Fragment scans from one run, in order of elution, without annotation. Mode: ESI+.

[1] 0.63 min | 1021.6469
#mz|Height %
224.8856|5
315.2498|5
487.7572|5
592.7813|38
615.7600|26
724.9116|28
754.1313|17
758.0662|40
774.8826|11
935.2266|35
943.9835|100
944.9796|22
945.3146|10
964.1940|5

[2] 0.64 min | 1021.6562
#mz|Height %
133.9816|28
173.8511|21
194.8668|4
508.8759|23
561.7743|27
653.8724|12
655.5937|10
656.0320|23
796.9896|20
822.7711|24
943.9699|62
943.9908|26
944.0120|100
945.0056|44
945.0590|34
945.9893|30

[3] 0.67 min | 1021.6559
#mz|Height %
134.9994|32
362.8133|5
374.9071|37
490.5132|5
615.7261|28
789.5843|16
818.2385|28
827.6648|28
843.0695|28
943.9921|100
944.7711|11
944.8690|36
944.9791|27
946.0867|25

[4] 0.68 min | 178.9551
#mz|Height %
101.0058|100
138.1253|11
139.9793|26

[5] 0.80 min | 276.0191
#mz|Height %
146.0653|41
148.9415|29
160.0698|46
161.9740|31
175.1972|26
179.9871|24
180.9925|46
189.1061|34
216.1132|100
217.1172|37
231.0792|29
238.2897|16
259.8926|40
276.0208|45

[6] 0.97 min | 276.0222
#mz|Height %
100.8667|15
101.9510|16
105.0774|23
115.0535|17
116.9312|13
117.0302|14
130.0576|17
131.0732|17
134.9417|13
143.0716|12
150.9303|14
150.9767|13
160.0806|15
162.0856|14
167.0206|18
171.8129|13
173.0831|15
174.0953|16
189.8734|13
199.0622|16
212.0641|15
216.1109|100

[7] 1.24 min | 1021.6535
#mz|Height %
101.0005|42
448.1045|48
461.1956|25
524.1589|11
525.0752|36
635.7197|28
681.0294|40
740.6813|27
762.0775|5
793.7668|39
842.7511|48
943.9890|100
944.0824|35
944.9950|42

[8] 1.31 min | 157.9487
#mz|Height %
105.0691|10
106.9955|58
116.0075|100
116.9354|42
124.9695|42
132.9950|45
133.9815|51
138.9521|49

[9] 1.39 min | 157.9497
#mz|Height %
97.9576|40
106.9627|39
109.0497|43
132.0832|26
133.9816|100
134.9370|40

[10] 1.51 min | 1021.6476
#mz|Height %
107.9675|33
140.1608|26
219.0359|4
382.6679|4
475.7264|28
486.0388|25
752.7780|30
788.6373|4
791.6388|14
931.6469|23
943.9736|100
944.9990|34

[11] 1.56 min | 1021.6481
#mz|Height %
385.8689|43
446.7069|26
503.5204|5
557.8329|27
600.8339|43
627.7657|18
698.8091|20
700.7835|35
709.6469|15
717.8406|45
776.1531|35
846.6740|23
867.5157|28
888.3350|5
943.9856|100
949.4879|16
960.7131|30

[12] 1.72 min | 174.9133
#mz|Height %
103.0531|37
131.9230|48
138.9474|100

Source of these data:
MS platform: maXis
Study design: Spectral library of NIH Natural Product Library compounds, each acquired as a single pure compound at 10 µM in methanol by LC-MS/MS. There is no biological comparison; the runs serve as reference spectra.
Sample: method: Bruker maXis qTOF, positive ESI, C18 reversed phase LC-MS/MS; run type: standard; material: natural product library compound MLS001049018
Title: NIH Natural Products Library
